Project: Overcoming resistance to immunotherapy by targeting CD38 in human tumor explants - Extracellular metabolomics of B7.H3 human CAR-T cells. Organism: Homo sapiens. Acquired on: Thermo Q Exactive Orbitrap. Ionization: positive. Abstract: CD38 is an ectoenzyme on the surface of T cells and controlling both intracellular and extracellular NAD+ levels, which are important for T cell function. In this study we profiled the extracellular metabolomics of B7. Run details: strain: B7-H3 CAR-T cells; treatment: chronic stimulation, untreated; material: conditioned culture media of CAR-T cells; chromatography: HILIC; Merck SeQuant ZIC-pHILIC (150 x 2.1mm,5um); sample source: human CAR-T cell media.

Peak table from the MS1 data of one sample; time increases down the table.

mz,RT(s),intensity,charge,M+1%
392.173,342,3.6e5,-,-
243.098,342,3.6e5,-,-
157.097,342,3.5e5,-,-
125.071,343,2.5e6,-,-
239.139,343,1.7e6,1,18
194.085,343,1.1e6,-,-
277.066,343,1.0e6,-,-
85.028,343,4.3e5,-,-
196.108,343,4.0e5,-,-
202.119,344,1.1e6,-,-
158.081,344,1.1e6,-,-
271.110,344,9.8e5,1,24
199.089,344,6.5e5,-,-
275.124,344,5.1e5,-,-
130.050,344,4.7e5,-,-
123.055,346,1.6e6,-,-
163.072,346,8.5e5,-,-
215.067,346,6.9e5,-,-
286.140,346,5.7e5,-,-
220.082,346,5.0e5,-,-
276.090,346,3.7e5,-,-
152.082,346,3.5e5,-,-
152.071,346,3.4e5,-,-
160.061,346,3.4e5,-,-
466.201,347,2.7e6,1,24
142.069,347,6.4e5,-,-
168.139,347,3.5e5,-,-
160.097,348,1.1e6,-,-
217.118,348,7.9e5,-,-
265.118,348,6.4e5,-,-
527.226,348,4.7e5,-,-
358.197,349,5.0e5,-,-
264.108,349,4.0e5,-,-
106.086,350,1.2e6,-,-
158.045,350,3.4e5,-,-
203.055,351,5.7e5,-,-
193.155,353,2.3e6,-,-
112.051,353,1.5e6,-,-
86.076,354,5.5e5,-,-
132.143,355,2.4e6,-,-
86.099,355,1.9e6,-,-
350.183,355,1.6e6,1,18
132.085,355,1.2e6,-,-
132.112,355,1.2e6,-,-
132.118,355,9.3e5,-,-
132.092,355,8.8e5,-,-
186.088,355,4.6e5,-,-
86.103,355,4.4e5,-,-
304.150,356,3.4e6,1,12
133.099,356,3.4e6,-,-
176.066,356,1.8e6,-,-
132.119,356,1.2e6,-,-
132.122,356,6.1e5,-,-
211.012,356,4.1e5,-,-
236.125,356,4.1e5,-,-
195.038,357,1.5e6,-,-
80.050,357,9.7e5,-,-
223.165,357,8.2e5,-,-
118.100,357,8.0e5,-,-
115.076,357,7.4e5,-,-
118.071,357,6.8e5,-,-
326.192,357,4.2e5,-,-
319.116,357,3.4e5,-,-
118.079,358,1.1e6,-,-
416.260,358,6.1e5,-,-
119.093,358,3.7e5,-,-
187.072,358,3.4e5,-,-
132.062,359,2.6e6,-,-
82.065,359,8.7e5,-,-
176.140,359,8.7e5,-,-
288.192,359,8.6e5,-,-
258.109,359,5.4e5,-,-
177.058,359,4.2e5,-,-
392.288,359,4.2e5,-,-
86.094,362,1.5e6,-,-
217.082,362,1.1e6,-,-
86.118,362,7.2e5,-,-
86.087,362,3.6e5,-,-
156.042,363,6.3e5,-,-
86.076,363,5.2e5,-,-
132.066,364,5.3e5,-,-
510.221,364,3.8e5,-,-
209.092,365,3.7e5,-,-
119.084,366,2.7e6,-,-
118.051,366,1.6e6,-,-
257.147,366,1.6e6,-,-
181.097,366,4.7e5,-,-
201.168,366,3.5e5,-,-
214.101,366,3.5e5,-,-
140.068,367,2.1e6,-,-
118.053,367,1.6e6,-,-
128.954,367,5.5e5,-,-
185.165,367,5.3e5,-,-
119.084,369,2.1e6,-,-
127.087,369,1.1e6,-,-
233.113,369,8.2e5,-,-
170.081,369,6.8e5,-,-
118.096,369,6.3e5,-,-
160.043,369,5.4e5,-,-
237.196,369,4.1e5,-,-
